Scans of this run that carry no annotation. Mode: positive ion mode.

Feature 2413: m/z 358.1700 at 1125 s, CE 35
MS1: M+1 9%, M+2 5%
#m/z  相対強度
295.0142  1.00
340.7908  0.60
294.2925  0.23
296.0941  0.16
259.0610  0.15
208.8431  0.11
339.8210  0.09
341.7457  0.07
313.0790  0.06
114.8486  0.03
151.0927  0.03
296.9235  0.03
292.8558  0.02

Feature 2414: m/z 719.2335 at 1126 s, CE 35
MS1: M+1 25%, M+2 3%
#m/z  相対強度
545.1360  1.00
701.2278  0.62
710.4614  0.62

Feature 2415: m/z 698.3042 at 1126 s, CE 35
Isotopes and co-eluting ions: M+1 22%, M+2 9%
#m/z  相対強度
679.2692  1.00

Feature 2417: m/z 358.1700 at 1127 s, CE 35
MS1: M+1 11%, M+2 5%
#m/z  相対強度
294.9177  1.00
340.7923  0.71
258.8876  0.16
258.1846  0.09
208.9542  0.07
114.9701  0.04
163.0016  0.04

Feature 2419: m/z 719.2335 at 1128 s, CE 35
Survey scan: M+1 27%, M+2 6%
#m/z  相対強度
588.9438  1.00

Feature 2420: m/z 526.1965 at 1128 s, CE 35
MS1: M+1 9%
#m/z  相対強度
183.0142  1.00
184.0457  0.62
166.0515  0.12
355.4243  0.05
344.1506  0.05
396.4210  0.04
165.1129  0.04
184.8777  0.03
436.2604  0.03
484.5353  0.02

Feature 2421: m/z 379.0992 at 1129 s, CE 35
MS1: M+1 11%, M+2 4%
#m/z  相対強度
363.0768  1.00
219.0186  0.77
200.8044  0.45
337.2021  0.32
289.0875  0.19
231.2568  0.11
209.0012  0.10
335.1750  0.09
207.1594  0.08
344.9273  0.07

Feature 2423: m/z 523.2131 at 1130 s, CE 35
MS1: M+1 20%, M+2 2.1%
#m/z  相対強度
183.0343  1.00
165.0056  0.12
184.0367  0.07
395.1456  0.05

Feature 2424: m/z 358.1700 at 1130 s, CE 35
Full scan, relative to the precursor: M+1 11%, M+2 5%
#m/z  相対強度
294.9714  1.00
340.8389  0.60
258.9628  0.24
208.8314  0.16
258.3015  0.11
294.1137  0.06
114.9484  0.04
150.0691  0.03
277.0435  0.02
179.1456  0.02
298.1956  0.02

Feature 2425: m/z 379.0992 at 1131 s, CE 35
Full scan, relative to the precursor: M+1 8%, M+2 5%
#m/z  相対強度
247.0286  1.00
361.0228  1.00
181.0342  0.57
290.7469  0.42
333.3818  0.28
319.1342  0.19
343.2583  0.15
248.7982  0.15
196.8770  0.13
288.8975  0.11
234.1432  0.11
288.1518  0.10

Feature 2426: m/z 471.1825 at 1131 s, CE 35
#m/z  相対強度
390.3038  1.00
335.1096  0.43
346.8080  0.40
183.0704  0.36

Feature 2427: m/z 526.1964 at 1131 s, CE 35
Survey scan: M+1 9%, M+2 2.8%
#m/z  相対強度
182.9997  1.00
184.0877  0.51
396.1480  0.16
166.0991  0.09
164.9273  0.08
480.1879  0.07
482.2834  0.05
437.8818  0.04
394.9638  0.04
346.1764  0.02

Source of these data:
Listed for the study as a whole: Petroselinum crispum, blank sample
Acquired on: LTQ-FT (Thermo Fisher Scientific)
Sample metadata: tissue: root; cultivar: Paramount; organism: Petroselinum crispum; treatment: cultivation shelf grown, 15N labeled
Title: LC-MS analysis of parsley
